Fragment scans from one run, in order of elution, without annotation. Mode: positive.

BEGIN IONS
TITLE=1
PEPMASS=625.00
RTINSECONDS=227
136.039 172
201.047 184
254.117 210
270.149 105
279.093 213
285.172 217
296.165 138
313.167 111
328.190 680
329.192 142
340.227 999
341.230 227
355.203 85
356.220 112
382.177 258
384.177 83
437.235 97
465.194 122
END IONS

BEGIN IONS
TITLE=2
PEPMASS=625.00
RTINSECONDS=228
133.086 95
136.039 92
201.048 140
254.118 135
270.149 88
279.093 131
285.172 179
313.167 104
328.190 577
329.193 117
340.227 999
341.230 224
347.169 90
356.221 99
382.178 182
437.235 177
465.193 112
493.300 76
END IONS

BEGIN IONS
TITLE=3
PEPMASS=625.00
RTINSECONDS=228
89.060 82
133.086 155
201.047 128
254.118 77
270.149 71
279.094 136
285.172 135
313.167 76
328.191 478
329.193 102
340.227 999
341.231 219
347.169 104
356.221 102
382.178 96
437.235 304
465.194 119
493.300 68
END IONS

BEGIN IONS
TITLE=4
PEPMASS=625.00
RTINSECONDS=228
89.060 126
100.112 68
133.086 225
177.111 76
201.047 147
279.093 148
285.172 106
328.190 402
329.192 79
333.189 83
340.227 999
341.230 238
347.168 115
356.221 150
415.254 92
437.235 482
438.239 86
465.193 122
END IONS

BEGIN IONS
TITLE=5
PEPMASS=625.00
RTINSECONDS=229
89.060 174
133.086 297
177.112 119
201.047 159
260.202 89
279.093 151
285.171 101
328.191 383
329.193 81
333.188 103
340.227 999
341.230 222
347.169 88
356.221 228
415.254 151
437.235 694
438.239 120
465.194 134
END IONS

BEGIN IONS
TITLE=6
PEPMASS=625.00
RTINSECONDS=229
89.060 230
133.086 402
177.112 128
201.047 159
260.201 114
279.094 154
285.172 86
328.190 348
329.193 77
330.206 105
333.189 87
340.227 999
341.230 244
356.221 231
415.253 189
437.235 929
438.239 173
465.194 130
END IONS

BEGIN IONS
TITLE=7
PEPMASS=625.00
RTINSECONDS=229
89.060 235
100.112 67
114.092 69
133.086 423
177.112 138
201.047 126
260.202 130
279.094 139
328.191 289
330.206 122
340.227 975
341.230 235
356.222 161
415.253 205
437.235 999
438.239 190
451.215 66
465.194 133
END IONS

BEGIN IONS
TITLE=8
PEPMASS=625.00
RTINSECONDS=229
89.060 207
100.113 55
133.086 338
177.112 122
192.102 52
201.047 114
260.201 111
279.093 113
328.191 197
330.206 128
340.227 999
341.230 256
356.220 74
415.254 171
437.235 891
438.239 168
465.193 102
584.437 61
END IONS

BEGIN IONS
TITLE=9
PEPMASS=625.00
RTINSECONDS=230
89.060 124
133.086 217
177.112 81
188.144 40
192.102 38
201.047 72
260.201 71
279.094 67
328.190 107
330.206 82
340.227 999
341.230 249
415.253 109
437.236 575
438.239 112
451.216 33
465.193 63
584.439 54
END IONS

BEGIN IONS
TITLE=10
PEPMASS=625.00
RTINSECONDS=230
89.060 92
133.086 157
177.112 52
188.144 28
192.102 25
201.047 51
260.201 55
279.093 46
328.191 69
330.206 53
340.227 999
341.230 249
342.233 28
415.254 81
437.235 378
438.239 68
465.194 45
584.439 35
END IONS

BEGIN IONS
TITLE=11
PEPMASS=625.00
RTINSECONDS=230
89.060 83
133.086 139
177.112 48
192.101 29
201.048 46
260.201 56
279.095 47
328.191 63
330.205 32
340.227 999
340.414 26
341.230 244
342.233 26
415.253 70
437.235 360
438.239 67
465.194 41
584.436 27
END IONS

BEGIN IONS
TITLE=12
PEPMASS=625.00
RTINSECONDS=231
89.060 113
100.112 28
133.086 200
177.112 72
192.102 43
201.047 58
260.201 98
279.093 55
313.193 26
328.191 83
340.227 999
341.230 244
342.233 28
415.253 95
437.235 500
438.240 94
465.193 64
584.437 31
END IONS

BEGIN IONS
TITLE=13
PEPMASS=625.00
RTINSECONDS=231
89.060 258
103.040 53
133.086 412
177.112 142
192.102 66
201.046 81
260.201 201
279.094 86
328.191 155
340.227 932
341.230 235
415.254 211
437.235 999
438.239 192
451.215 45
453.208 48
465.194 142
584.438 44
END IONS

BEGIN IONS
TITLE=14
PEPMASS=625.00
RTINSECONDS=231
89.060 255
103.040 54
133.086 446
177.112 155
192.101 59
201.047 64
260.201 160
279.094 63
284.166 41
328.191 156
340.227 333
341.229 95
415.254 226
437.235 999
438.239 188
451.215 54
453.210 53
465.194 168
END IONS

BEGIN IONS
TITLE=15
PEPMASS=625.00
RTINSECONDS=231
89.060 236
103.040 58
133.086 399
177.112 136
192.102 56
201.047 41
260.201 114
279.093 43
300.195 43
328.191 163
340.227 132
341.229 38
415.254 207
437.235 999
438.239 184
451.215 55
453.209 52
465.194 184
END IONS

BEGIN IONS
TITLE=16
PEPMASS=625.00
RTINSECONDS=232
89.060 237
103.039 60
133.086 392
177.112 138
192.102 100
201.048 63
260.201 94
279.093 63
300.196 54
310.181 54
328.191 201
340.227 69
415.254 203
437.235 999
438.239 189
451.215 66
465.194 205
584.438 62
END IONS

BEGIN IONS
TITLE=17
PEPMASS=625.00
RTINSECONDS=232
89.060 233
103.040 68
133.086 401
150.091 90
177.112 141
192.102 258
201.047 96
260.202 82
279.094 104
310.180 102
312.196 103
328.191 250
373.212 71
415.254 199
437.236 999
438.240 185
465.195 215
584.439 122
END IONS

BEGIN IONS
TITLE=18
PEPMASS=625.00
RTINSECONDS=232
89.060 255
108.081 139
133.086 436
134.061 175
149.084 172
150.091 315
192.102 922
201.047 199
279.093 204
310.180 236
312.196 262
328.191 308
373.213 141
415.254 209
437.236 999
438.240 182
465.194 234
584.439 276
END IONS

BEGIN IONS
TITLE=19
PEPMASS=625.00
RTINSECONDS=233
107.073 116
108.081 149
114.092 67
133.087 118
134.060 184
149.084 185
150.091 328
192.102 999
193.105 138
201.047 114
279.093 106
310.180 166
312.196 184
328.191 103
347.168 81
373.212 68
437.235 249
584.438 175
END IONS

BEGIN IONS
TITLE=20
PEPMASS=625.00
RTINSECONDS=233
106.065 67
107.073 123
108.081 155
114.092 45
134.060 183
149.084 181
150.091 338
192.102 999
193.105 137
201.047 80
279.093 77
310.181 111
312.196 127
347.167 50
382.179 41
437.235 46
507.316 42
584.437 117
END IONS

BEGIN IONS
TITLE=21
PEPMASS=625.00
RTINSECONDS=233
91.054 41
106.065 65
107.073 113
108.081 157
134.060 177
149.084 177
150.091 351
174.092 35
192.102 999
193.105 134
201.047 57
271.108 45
279.095 62
310.180 90
312.196 106
347.169 34
507.315 35
584.438 86
END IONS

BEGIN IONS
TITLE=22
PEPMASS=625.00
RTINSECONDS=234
91.054 61
106.066 66
107.073 113
108.081 154
134.060 173
149.084 179
150.091 342
174.091 35
192.102 999
193.105 131
201.047 49
271.108 36
279.094 44
310.181 84
312.196 96
458.254 32
507.315 32
584.438 68
END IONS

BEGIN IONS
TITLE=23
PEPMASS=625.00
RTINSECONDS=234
91.055 83
106.066 66
107.073 111
108.081 153
134.061 174
149.084 178
150.091 350
151.095 34
174.092 38
192.102 999
192.243 34
193.105 129
201.047 40
279.094 43
310.180 84
312.196 115
458.254 47
584.438 62
END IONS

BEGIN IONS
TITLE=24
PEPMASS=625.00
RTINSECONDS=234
91.054 113
106.065 72
107.073 120
108.081 160
134.060 174
149.084 185
150.091 362
151.094 35
174.091 40
192.102 999
193.105 135
201.047 34
279.094 36
310.180 76
312.195 129
458.253 60
507.315 36
584.437 68
END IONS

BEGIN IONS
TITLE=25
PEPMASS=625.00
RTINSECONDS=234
91.055 120
106.065 72
107.073 118
108.081 160
134.060 189
149.084 187
150.091 371
151.094 34
174.092 39
192.102 999
192.243 36
193.105 138
279.094 35
310.181 58
312.196 111
458.254 46
507.315 50
584.438 68
END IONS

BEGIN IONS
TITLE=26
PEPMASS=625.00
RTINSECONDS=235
91.054 119
106.066 76
107.073 126
108.081 165
134.060 185
149.084 193
150.091 382
151.095 35
174.092 41
192.102 999
192.243 37
193.105 143
279.094 29
310.180 36
312.196 74
458.254 33
507.315 68
584.438 58
END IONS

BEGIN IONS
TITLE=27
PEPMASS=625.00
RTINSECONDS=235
91.054 128
106.065 75
107.073 128
108.081 169
134.060 188
149.084 198
150.091 393
151.094 34
174.092 40
192.102 999
192.243 39
193.105 146
274.181 33
279.094 27
312.196 46
324.160 31
507.315 85
584.438 57
END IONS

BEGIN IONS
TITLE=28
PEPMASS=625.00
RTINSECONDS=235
91.055 151
106.066 72
107.073 125
108.081 163
134.060 183
149.084 197
150.091 381
151.095 32
165.070 32
174.092 42
192.103 999
192.243 38
193.105 138
274.181 38
279.094 30
324.159 39
507.316 92
584.438 57
END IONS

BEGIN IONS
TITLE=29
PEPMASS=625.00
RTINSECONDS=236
91.054 224
106.065 70
107.073 114
108.081 155
114.092 37
134.060 178
149.084 180
150.091 354
165.070 47
174.091 41
192.102 999
192.243 36
193.105 131
274.180 44
324.160 52
395.216 39
507.315 81
584.438 74
END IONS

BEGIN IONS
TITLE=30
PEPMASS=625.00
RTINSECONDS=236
91.054 336
106.065 64
107.073 104
108.081 147
114.092 53
134.060 162
149.084 173
150.091 341
165.070 75
170.118 47
192.102 999
193.105 119
274.180 59
324.160 62
395.215 75
440.255 55
507.315 92
584.438 108
END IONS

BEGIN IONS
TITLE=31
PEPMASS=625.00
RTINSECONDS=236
91.054 528
107.074 108
108.081 144
114.092 90
134.060 155
149.084 182
150.091 325
165.070 112
170.117 84
192.102 999
193.105 110
274.180 118
324.160 80
395.215 140
440.254 97
507.314 132
584.438 185
619.415 86
END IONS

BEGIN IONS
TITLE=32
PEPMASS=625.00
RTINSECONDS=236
91.054 792
108.081 142
109.101 137
114.092 170
134.060 157
149.084 157
150.091 329
165.070 155
170.118 207
192.102 999
270.206 141
274.181 293
279.094 120
395.215 250
440.254 160
507.315 250
584.438 288
619.415 198
END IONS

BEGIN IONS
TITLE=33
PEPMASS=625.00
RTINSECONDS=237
91.054 999
109.101 416
114.092 281
150.091 304
170.118 603
184.133 238
192.102 963
201.048 251
270.207 417
274.180 847
279.093 269
312.196 420
313.193 313
395.215 383
458.254 428
507.315 498
584.438 463
619.415 382
END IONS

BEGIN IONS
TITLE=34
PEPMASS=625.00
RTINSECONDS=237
91.054 569
100.112 245
109.102 545
114.092 280
170.118 745
184.133 284
192.102 468
270.207 493
274.180 999
312.196 853
313.194 439
328.191 357
395.215 272
458.254 914
459.256 280
507.315 586
584.439 369
619.415 310
END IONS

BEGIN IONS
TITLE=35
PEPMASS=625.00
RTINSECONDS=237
85.029 158
91.054 182
100.112 167
109.101 283
114.092 155
170.118 378
184.133 209
192.102 160
270.206 256
274.180 519
312.196 758
313.196 262
328.191 251
458.253 999
459.256 284
507.315 440
584.437 183
619.414 169
END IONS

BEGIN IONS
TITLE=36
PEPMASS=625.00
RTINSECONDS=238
85.029 116
100.112 112
109.101 110
114.092 102
148.112 111
170.118 156
184.133 142
201.047 91
270.207 106
274.181 209
312.196 574
313.197 165
328.191 197
458.253 999
459.257 275
507.315 354
584.438 133
619.415 118
END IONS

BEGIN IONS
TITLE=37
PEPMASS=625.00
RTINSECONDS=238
85.029 73
100.112 78
114.092 91
148.112 116
184.133 95
226.123 84
274.180 76
312.196 505
313.198 123
328.191 147
330.206 75
333.189 81
458.254 999
459.257 268
485.334 74
507.315 297
584.438 111
619.416 94
END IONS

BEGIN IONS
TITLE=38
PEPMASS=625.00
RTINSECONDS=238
114.092 81
148.112 130
201.047 60
226.123 85
312.196 555
313.198 124
328.190 139
330.206 105
333.189 85
347.167 73
395.215 64
458.253 999
459.257 268
485.333 70
507.315 284
508.318 68
584.438 124
619.415 81
END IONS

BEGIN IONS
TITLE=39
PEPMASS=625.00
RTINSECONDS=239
114.092 89
148.112 129
201.048 57
226.123 99
312.196 711
313.199 151
328.190 150
330.206 137
333.188 84
347.167 81
395.215 73
458.253 999
459.257 270
485.333 66
507.315 289
508.318 68
584.437 110
619.415 64
END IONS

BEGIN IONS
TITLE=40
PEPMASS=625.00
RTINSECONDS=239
114.092 80
148.112 93
226.123 93
312.196 787
313.199 161
321.217 54
328.191 185
330.206 171
333.188 87
347.168 84
395.215 76
458.254 999
459.257 271
485.333 69
507.315 260
508.318 59
584.437 84
619.417 54
END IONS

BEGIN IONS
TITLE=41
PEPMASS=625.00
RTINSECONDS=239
114.092 52
148.112 45
201.047 42
208.112 44
226.123 69
312.196 596
313.199 121
321.218 49
328.190 179
330.206 166
333.189 94
347.168 76
395.215 57
458.253 999
459.257 274
485.334 43
507.316 183
584.438 55
END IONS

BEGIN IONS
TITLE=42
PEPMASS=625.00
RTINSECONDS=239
208.112 27
226.123 49
312.196 289
313.199 59
321.095 31
328.191 126
330.206 106
333.188 84
347.168 52
395.215 43
458.253 999
458.470 36
459.257 278
460.260 45
481.261 29
507.315 107
508.318 27
584.438 33
END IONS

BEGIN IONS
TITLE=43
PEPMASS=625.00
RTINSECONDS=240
133.086 28
208.112 22
226.123 38
312.196 136
313.199 29
321.094 29
328.191 77
330.206 71
333.188 81
347.168 37
395.215 32
458.254 999
458.470 38
459.257 289
460.261 42
481.261 51
507.315 89
584.438 24
END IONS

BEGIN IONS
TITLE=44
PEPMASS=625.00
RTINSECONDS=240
89.060 23
133.086 44
226.123 39
312.196 74
321.095 32
328.191 55
330.207 59
333.189 82
347.169 32
395.216 23
458.254 999
458.470 37
459.259 290
460.261 44
481.262 87
507.315 107
508.318 26
619.415 25
END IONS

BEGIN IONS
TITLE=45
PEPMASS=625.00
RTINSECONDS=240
89.060 38
133.086 81
226.123 49
312.196 62
321.095 51
328.191 45
330.206 85
333.189 83
347.168 39
458.253 999
459.260 310
460.263 48
481.262 178
482.266 35
485.333 39
507.315 197
508.317 48
619.414 44
END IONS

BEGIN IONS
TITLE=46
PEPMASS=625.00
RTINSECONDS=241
89.060 86
133.086 172
226.123 89
269.092 91
279.094 62
312.196 92
321.095 88
330.206 172
333.188 97
347.168 74
458.253 999
459.263 368
481.262 415
482.266 78
485.333 80
507.315 402
508.318 96
619.415 92
END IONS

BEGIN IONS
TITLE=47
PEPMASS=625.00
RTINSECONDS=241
89.060 204
133.086 396
177.112 164
226.122 172
269.092 189
312.196 170
321.095 171
330.206 369
333.189 127
347.167 154
458.253 999
459.269 533
481.261 948
482.265 185
485.333 166
507.315 743
508.318 174
619.414 191
END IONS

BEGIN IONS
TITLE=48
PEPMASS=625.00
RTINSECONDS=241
89.060 220
133.086 428
177.112 166
201.047 133
226.123 180
269.093 162
312.195 175
321.095 166
330.206 312
347.168 182
458.253 457
459.276 354
481.262 999
482.265 204
485.333 136
507.315 660
508.318 152
619.415 220
END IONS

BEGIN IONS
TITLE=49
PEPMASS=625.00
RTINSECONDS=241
89.060 203
133.086 389
177.112 151
226.123 164
279.094 96
312.196 195
321.095 153
330.206 192
347.168 171
458.253 178
459.279 269
481.262 999
482.265 190
485.333 106
507.315 567
508.319 140
597.434 106
619.415 232
END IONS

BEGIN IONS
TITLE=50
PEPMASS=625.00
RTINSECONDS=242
89.060 207
133.086 403
177.113 153
201.048 135
226.123 177
279.094 111
312.196 236
321.095 186
330.207 115
333.189 137
347.168 177
459.280 287
481.262 999
482.266 210
507.315 574
508.319 134
597.434 111
619.415 237
END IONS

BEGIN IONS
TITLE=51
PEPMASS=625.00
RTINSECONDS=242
89.060 196
133.086 386
177.112 161
201.048 99
226.122 138
279.094 93
312.196 239
321.095 207
333.189 137
347.168 141
391.194 91
459.280 280
481.262 999
482.266 202
507.315 461
508.318 115
597.433 101
619.415 214
END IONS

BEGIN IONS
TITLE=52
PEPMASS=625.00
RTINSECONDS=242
89.060 199
133.086 370
149.023 62
177.112 145
226.123 88
312.196 166
321.095 192
333.189 101
347.168 66
348.216 130
382.178 63
459.279 254
481.262 999
482.265 206
507.315 269
508.318 64
597.432 67
619.415 158
END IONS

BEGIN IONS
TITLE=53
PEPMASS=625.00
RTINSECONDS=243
89.060 207
133.086 372
149.023 53
177.112 146
226.123 61
312.196 141
321.095 167
333.189 51
348.217 195
355.202 101
382.177 68
459.280 252
460.283 54
481.262 999
482.266 202
497.236 60
507.315 167
619.415 102
END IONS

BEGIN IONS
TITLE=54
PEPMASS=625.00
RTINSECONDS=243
89.060 195
133.086 371
146.060 73
177.112 142
226.123 60
312.196 151
321.095 151
348.217 287
349.220 61
355.202 197
382.178 93
459.280 263
481.262 999
482.266 198
497.236 60
507.315 144
509.220 69
619.415 85
END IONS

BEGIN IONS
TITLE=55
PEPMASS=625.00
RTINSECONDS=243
89.060 184
120.081 81
133.086 346
146.060 177
177.112 136
226.123 81
312.196 185
321.095 150
348.217 470
349.220 93
355.202 453
356.205 101
382.178 141
459.280 241
481.262 999
482.265 198
507.315 185
509.220 120
END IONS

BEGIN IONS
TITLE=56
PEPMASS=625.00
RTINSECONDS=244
89.060 162
120.081 167
133.086 309
146.060 379
166.050 154
177.112 123
312.196 219
321.095 139
348.217 709
349.220 149
355.202 999
356.206 222
382.178 203
459.280 206
481.262 963
482.265 190
507.314 292
509.220 170
END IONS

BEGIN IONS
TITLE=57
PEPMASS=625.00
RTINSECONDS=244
105.070 89
110.060 79
120.081 153
133.086 108
146.060 358
166.050 173
226.123 102
268.134 78
312.196 109
348.217 426
349.220 87
355.202 999
356.205 221
382.178 116
459.280 78
481.262 378
507.314 243
509.221 86
END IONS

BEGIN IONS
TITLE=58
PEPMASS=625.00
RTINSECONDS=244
95.048 67
103.054 72
105.070 89
110.060 94
120.081 159
128.051 74
146.060 356
166.050 207
208.111 79
226.123 92
250.123 77
268.134 82
348.217 231
355.202 999
356.205 225
481.262 140
499.193 66
507.315 187
END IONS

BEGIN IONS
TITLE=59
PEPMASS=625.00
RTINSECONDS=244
95.048 69
103.054 76
105.070 88
110.060 97
120.081 162
128.050 72
146.060 358
166.050 218
208.112 75
226.123 92
250.123 69
268.134 77
348.217 112
355.202 999
356.205 225
477.213 67
499.194 103
507.314 126
END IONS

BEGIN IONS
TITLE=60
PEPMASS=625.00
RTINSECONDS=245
95.047 76
103.054 73
105.070 90
110.060 97
120.081 165
128.051 73
146.060 371
166.050 212
192.067 68
208.111 81
226.123 89
250.123 71
268.134 80
355.202 999
356.205 225
477.214 75
499.194 121
507.314 61
END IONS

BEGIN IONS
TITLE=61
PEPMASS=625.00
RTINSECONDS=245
95.048 58
103.054 81
105.070 92
110.061 88
120.081 169
128.050 79
146.060 397
166.050 202
166.085 61
192.066 67
208.112 84
222.128 65
226.123 102
250.123 72
268.134 87
355.202 999
356.205 237
499.194 88
END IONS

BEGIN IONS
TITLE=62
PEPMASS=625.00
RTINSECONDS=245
95.047 68
103.055 83
105.070 95
110.060 86
120.081 178
128.050 83
146.060 418
166.050 183
166.086 62
192.066 72
208.112 87
222.128 70
226.123 95
250.123 82
268.133 93
296.201 81
355.202 999
356.205 264
END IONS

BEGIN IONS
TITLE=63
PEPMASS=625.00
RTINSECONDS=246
95.046 72
103.054 90
105.070 106
110.060 94
120.081 197
128.050 93
146.060 469
166.050 216
166.086 72
192.066 81
208.112 77
222.128 81
226.123 91
250.123 95
268.133 97
296.201 236
355.202 999
356.205 287
END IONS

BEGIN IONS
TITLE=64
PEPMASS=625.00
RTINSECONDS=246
95.046 105
103.054 89
105.070 107
110.060 118
120.081 185
128.050 85
146.060 451
151.027 77
166.050 264
192.067 77
222.128 78
226.123 82
250.123 91
268.133 96
296.201 530
297.204 114
355.202 999
356.205 276
END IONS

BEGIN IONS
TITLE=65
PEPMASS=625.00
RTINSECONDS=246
95.045 127
103.054 80
105.070 95
110.060 149
120.081 162
128.051 78
146.060 390
151.027 96
166.050 325
196.112 70
226.123 73
250.123 83
268.133 86
296.201 999
297.204 222
338.211 78
355.202 978
356.205 245
END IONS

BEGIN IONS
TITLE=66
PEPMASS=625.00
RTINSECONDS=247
95.046 77
105.070 43
107.037 42
110.060 95
120.081 78
146.060 175
151.027 62
166.050 211
194.097 39
196.112 69
268.134 38
296.201 999
297.204 223
312.196 55
338.212 55
355.202 486
356.205 113
553.262 40
END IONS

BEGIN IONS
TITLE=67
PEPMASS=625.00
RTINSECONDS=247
95.048 36
110.060 59
120.081 33
146.060 70
151.026 37
166.050 138
194.097 38
196.112 73
226.123 25
281.177 41
296.201 999
297.204 232
310.180 30
312.196 49
338.211 40
355.201 203
356.206 47
553.261 41
END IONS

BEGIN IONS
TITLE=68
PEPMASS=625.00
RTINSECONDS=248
194.097 30
196.112 68
201.047 20
281.177 38
296.201 999
297.204 219
298.207 22
312.196 141
313.199 27
338.211 151
339.216 36
348.217 23
426.264 35
553.262 110
554.265 28
END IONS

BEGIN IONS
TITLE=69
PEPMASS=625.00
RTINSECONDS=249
196.112 66
201.047 42
226.123 40
279.094 43
281.176 38
296.201 999
297.204 212
310.180 39
312.195 335
313.198 65
338.211 286
339.215 68
340.226 42
348.216 69
426.264 47
453.343 41
475.325 45
553.261 147
END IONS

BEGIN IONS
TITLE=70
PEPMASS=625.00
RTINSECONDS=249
201.047 89
208.112 70
226.123 93
279.094 85
296.201 999
297.204 218
310.180 94
312.196 847
313.199 177
328.191 77
338.211 498
339.215 110
340.227 274
348.218 172
426.265 66
453.343 105
475.326 99
553.261 179
END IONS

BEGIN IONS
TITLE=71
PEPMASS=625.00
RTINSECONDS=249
201.047 97
208.113 75
226.123 119
279.094 105
296.201 513
297.203 95
310.181 136
312.196 999
313.199 203
328.190 134
338.211 337
339.214 70
340.227 668
341.231 154
348.216 156
453.342 96
475.325 107
553.260 96
END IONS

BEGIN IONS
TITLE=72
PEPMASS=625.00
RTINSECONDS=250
114.092 43
201.047 70
208.112 67
226.122 93
279.094 80
296.201 195
310.180 138
312.196 920
313.199 196
328.191 151
330.206 46
338.211 129
340.227 999
341.230 229
348.217 74
385.163 49
453.343 49
475.326 55
END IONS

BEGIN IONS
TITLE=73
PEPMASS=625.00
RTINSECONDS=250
115.055 27
133.087 24
201.047 53
208.112 39
213.092 26
226.123 67
279.094 46
296.201 80
310.180 109
311.183 27
312.196 757
313.199 155
328.191 119
330.206 31
338.211 38
340.227 999
341.230 238
348.217 26
END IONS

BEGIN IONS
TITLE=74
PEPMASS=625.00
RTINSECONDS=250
115.055 24
133.087 29
187.076 24
201.047 39
208.113 41
226.123 58
279.094 38
296.201 47
310.181 86
312.196 589
313.200 122
328.191 92
340.227 999
340.414 28
341.231 236
342.234 24
525.289 50
END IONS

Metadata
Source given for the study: cover crops
Sample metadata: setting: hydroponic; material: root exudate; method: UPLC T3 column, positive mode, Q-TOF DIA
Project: CoverCrop RootExudates LCMS/MS DIA
